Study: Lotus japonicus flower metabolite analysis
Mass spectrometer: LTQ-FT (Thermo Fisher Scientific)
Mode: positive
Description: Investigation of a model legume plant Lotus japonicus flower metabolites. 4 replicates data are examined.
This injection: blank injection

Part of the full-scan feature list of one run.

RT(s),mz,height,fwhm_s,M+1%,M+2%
2822,283.175,3.9e4,3,-,-
2823,294.264,5.8e4,10,-,-
2824,266.232,5.4e4,4,18,-
2824,249.206,4.8e4,8,-,-
2825,416.285,4.2e3,7,-,-
2825,393.210,4.1e3,4,-,-
2826,249.203,4.5e3,4,-,-
2827,266.232,5.7e4,3,-,-
2828,328.234,4.9e4,6,-,-
2829,327.201,1.5e4,3,-,-
2829,345.231,9.8e3,3,-,-
2829,256.175,1.0e4,4,-,-
2829,252.217,8.7e3,6,-,-
2829,240.181,3.8e3,6,-,-
2830,266.232,5.7e4,4,-,-
2830,224.186,6.9e3,6,-,-
2830,306.160,4.5e3,12,-,-
2831,250.211,3.8e4,3,-,-
2832,295.266,2.4e4,3,-,-
2832,249.206,4.4e4,4,-,-
2832,300.202,2.3e4,15,-,-
2833,256.175,9.7e3,12,-,-
2833,229.141,6.2e3,9,-,-
2833,240.180,5.1e3,7,-,-
2834,239.149,7.2e3,19,-,-
2835,272.191,1.2e4,42,-,-
2835,294.264,5.4e4,8,-,-
2835,344.228,2.3e4,26,-,-
2837,294.260,4.5e3,4,-,-
2839,271.188,6.8e4,7,-,-
2840,305.157,2.8e4,21,-,-
2840,261.131,2.2e4,5,-,-
2840,327.201,5.2e3,9,-,-
2842,239.149,5.8e4,3,-,-
2842,249.206,4.5e4,4,-,-
2842,217.105,1.2e4,10,-,-
2843,389.257,4.0e3,12,-,-
2843,294.264,5.4e4,12,-,-
2843,300.202,2.3e4,13,-,-
2843,224.186,6.8e3,9,-,-
2844,393.209,7.8e3,12,-,-
2845,249.206,5.1e4,3,-,-
2846,301.205,3.9e3,12,-,-
2847,261.131,2.4e4,13,-,-
2847,224.185,6.5e3,8,-,-
2848,256.175,1.0e4,33,-,-
2849,249.206,5.1e4,4,-,-
2849,294.260,4.0e3,4,-,-
2850,239.149,6.5e3,9,-,-
2852,432.282,1.4e4,3,-,-
2852,217.105,7.1e3,4,-,-
2853,306.160,3.7e3,4,-,-
2854,229.141,7.7e3,12,-,-
2854,224.186,5.1e3,6,-,-
2855,327.200,1.7e4,3,-,-
2855,266.232,5.8e4,8,-,-
2855,283.175,7.6e3,41,-,-
2855,393.210,5.0e3,6,-,-
2856,249.206,4.7e4,7,-,-
2856,239.149,7.0e3,6,-,-
2856,240.180,4.9e3,19,-,-
2857,300.202,2.3e4,13,-,-
2857,207.159,7.3e3,6,-,-
2858,261.131,2.5e4,6,-,-
2858,252.216,2.4e4,3,-,-
2859,345.231,1.5e4,3,-,-
2860,239.149,7.4e3,14,-,-
2860,329.236,3.3e3,5,-,-
2862,272.191,1.2e4,7,-,-
2862,229.141,7.1e3,11,-,-
2863,301.205,7.7e3,5,-,-
2863,294.264,5.4e4,23,-,-
2863,217.104,8.7e3,6,-,-
2863,207.159,5.4e3,5,-,-
2864,249.206,4.6e4,5,-,-
2867,249.206,4.5e4,3,-,-
2867,393.209,3.5e3,9,-,-
2868,306.160,3.8e3,4,-,-
2869,266.232,5.7e4,5,-,-
2870,217.105,8.9e3,7,-,-
2870,294.260,4.2e3,9,-,-
2872,300.202,2.4e4,14,-,-
2873,284.207,2.4e4,11,-,-
2873,229.141,7.2e3,6,-,-
2874,432.281,8.7e3,8,-,-
2874,207.159,5.9e3,7,-,-
2874,306.160,3.4e3,6,-,-
2875,327.202,1.7e4,3,-,-
2876,217.105,8.5e3,5,-,-
2877,261.131,2.5e4,12,-,-
2878,266.233,5.5e4,7,16,-
2879,283.175,3.2e4,2,-,-
2881,249.206,4.3e4,3,-,-
2882,267.236,8.0e3,5,-,-
2882,207.159,6.3e3,6,-,-
2883,283.174,4.6e4,3,-,-
2883,349.182,3.7e4,3,-,-
2883,229.141,5.2e3,4,-,-
2885,266.233,5.5e4,6,-,-
2885,432.280,1.2e4,3,-,-
